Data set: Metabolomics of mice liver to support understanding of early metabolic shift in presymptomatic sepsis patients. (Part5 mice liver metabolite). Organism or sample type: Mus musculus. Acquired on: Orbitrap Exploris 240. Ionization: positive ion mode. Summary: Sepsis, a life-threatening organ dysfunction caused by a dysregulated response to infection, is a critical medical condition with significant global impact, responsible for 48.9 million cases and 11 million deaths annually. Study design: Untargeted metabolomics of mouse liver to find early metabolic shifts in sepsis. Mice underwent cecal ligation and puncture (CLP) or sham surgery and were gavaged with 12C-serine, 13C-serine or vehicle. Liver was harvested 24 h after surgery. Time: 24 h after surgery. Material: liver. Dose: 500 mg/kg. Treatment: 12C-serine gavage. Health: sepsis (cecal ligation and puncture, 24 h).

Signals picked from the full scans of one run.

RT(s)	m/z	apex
530	349.259	7.0e5
530	227.201	2.0e5
530	678.338	1.7e5
530	116.107	1.5e5
530	179.064	1.5e5
531	387.214	5.7e5
531	248.258	4.7e5
531	380.301	3.2e5
531	239.070	2.8e5
531	310.201	2.4e5
531	277.237	1.6e5
531	265.216	5.8e5
531	351.099	2.9e5
531	344.185	2.2e5
531	226.141	1.3e5
532	195.102	5.9e5
532	177.091	2.0e5
532	318.300	1.6e5
532	164.042	1.5e5
532	304.175	1.5e5
533	269.247	5.0e5
533	223.096	3.9e5
533	332.292	3.1e5
533	90.091	1.2e5
533	309.119	2.6e5
533	173.078	1.5e5
533	115.039	1.5e5
533	125.096	9.6e4
534	553.407	2.2e5
534	445.276	1.8e5
534	683.294	1.6e5
534	326.146	1.1e5
534	100.112	1.0e5
534	127.112	7.2e4
535	378.249	3.2e5
535	374.327	2.0e5
535	158.154	9.8e4
535	485.811	7.2e5
535	167.055	5.8e5
535	129.055	5.6e5
535	203.128	4.2e5
535	281.173	3.6e5
535	299.062	3.5e5
535	471.796	3.0e5
535	143.070	2.8e5
535	299.079	2.7e5
535	87.083	2.6e5
535	186.120	2.5e5
535	111.044	1.9e5
535	181.071	1.7e5
535	507.793	1.6e5
535	213.185	1.3e5
535	378.813	1.2e5
535	275.258	9.2e4
535	239.200	8.8e4
536	371.101	5.4e5
536	298.082	4.2e5
536	149.045	1.7e5
536	685.436	1.3e5
536	130.086	1.1e5
536	711.505	1.0e5
536	521.328	9.3e4
536	372.892	8.9e4
536	97.065	8.2e4
537	330.210	2.2e5
537	250.178	1.4e5
537	335.165	1.2e5
537	239.163	1.2e5
537	114.066	8.3e4
537	364.834	1.0e5
537	158.097	1.0e5
537	221.154	9.4e4
537	548.504	9.2e4
538	181.050	4.8e5
538	317.115	4.2e5
538	359.290	3.3e5
538	207.174	1.9e5
538	476.306	9.6e4
538	128.107	9.4e4
538	89.071	9.0e4
538	115.075	8.6e4
538	290.926	8.0e4
538	233.211	4.8e5
538	698.263	2.3e5
538	310.201	1.5e5
538	600.697	6.8e4
539	332.331	3.0e5
539	217.143	2.8e5
539	123.092	1.3e5
539	236.072	1.1e5
539	190.077	1.0e5
540	277.237	3.1e5
540	659.482	2.1e5
540	222.112	1.5e5
540	141.091	1.1e5
540	399.235	6.1e5
540	359.243	3.6e5
540	174.128	1.2e5
540	149.961	9.4e4
541	253.216	1.5e5
541	368.425	1.2e5
541	579.362	1.1e5
541	217.068	1.0e5
542	293.209	2.4e5
542	565.567	9.3e4
542	115.039	1.5e5
543	275.222	7.2e5
543	292.285	7.0e5
543	355.215	3.3e5
543	415.248	2.7e5
543	399.179	2.4e5
543	183.174	2.3e5
544	392.281	6.5e5
544	397.236	4.9e5
544	945.581	1.8e5
544	102.091	1.4e5
544	357.244	3.9e5
544	406.297	2.8e5
544	316.321	2.3e5
544	131.070	1.9e5
544	172.153	1.5e5
544	81.070	1.3e5
544	102.128	1.3e5
545	375.255	3.2e5
545	789.426	2.6e5
545	749.875	2.0e5
545	179.064	1.8e5
545	659.983	1.8e5
545	411.253	1.6e5
545	88.112	1.3e5
545	283.175	1.2e5
546	886.663	4.3e5
546	791.146	2.7e5
546	321.167	6.9e5
546	297.082	4.5e5
546	592.128	2.6e5
546	835.567	2.5e5
546	837.212	1.3e5
546	288.922	1.3e5
546	174.128	1.2e5
547	790.866	3.0e5
547	183.078	1.2e5
548	363.320	3.5e5
548	421.323	3.5e5
548	750.612	1.9e5
549	746.984	2.9e5
549	712.182	2.0e5
549	783.812	1.5e5
549	313.274	1.3e5
550	423.241	5.3e5
550	467.205	3.1e5
550	886.167	2.7e5
550	445.224	2.3e5
550	85.065	1.2e5
550	294.920	6.3e5
550	787.760	4.0e5
550	834.567	3.7e5
550	835.390	3.0e5
550	742.772	3.0e5
550	708.485	2.5e5
550	572.437	1.7e5
551	886.290	5.2e5
551	886.603	3.9e5
551	749.399	3.5e5
551	750.507	2.3e5
551	791.034	2.2e5
551	889.847	1.6e5
551	269.210	1.5e5
551	226.141	1.4e5
551	748.506	1.3e5
551	203.081	1.2e5
552	427.267	6.2e5
552	308.279	5.4e5
552	326.378	4.3e5
552	710.383	3.4e5
552	255.232	3.4e5
552	790.977	3.0e5
552	675.700	2.8e5
552	440.358	2.7e5
552	387.274	2.7e5
552	637.469	2.7e5
552	484.385	2.5e5
552	835.273	2.5e5
552	528.410	2.1e5
552	422.311	2.0e5
552	685.436	1.7e5
552	213.185	1.5e5
552	616.463	1.3e5
552	335.279	5.6e5
552	352.306	5.6e5
552	396.332	3.8e5
552	709.535	3.7e5
552	675.652	2.9e5
552	708.435	2.3e5
552	705.782	2.1e5
552	683.294	1.7e5
552	267.925	1.6e5
553	709.085	5.3e5
553	747.983	3.2e5
553	749.505	3.0e5
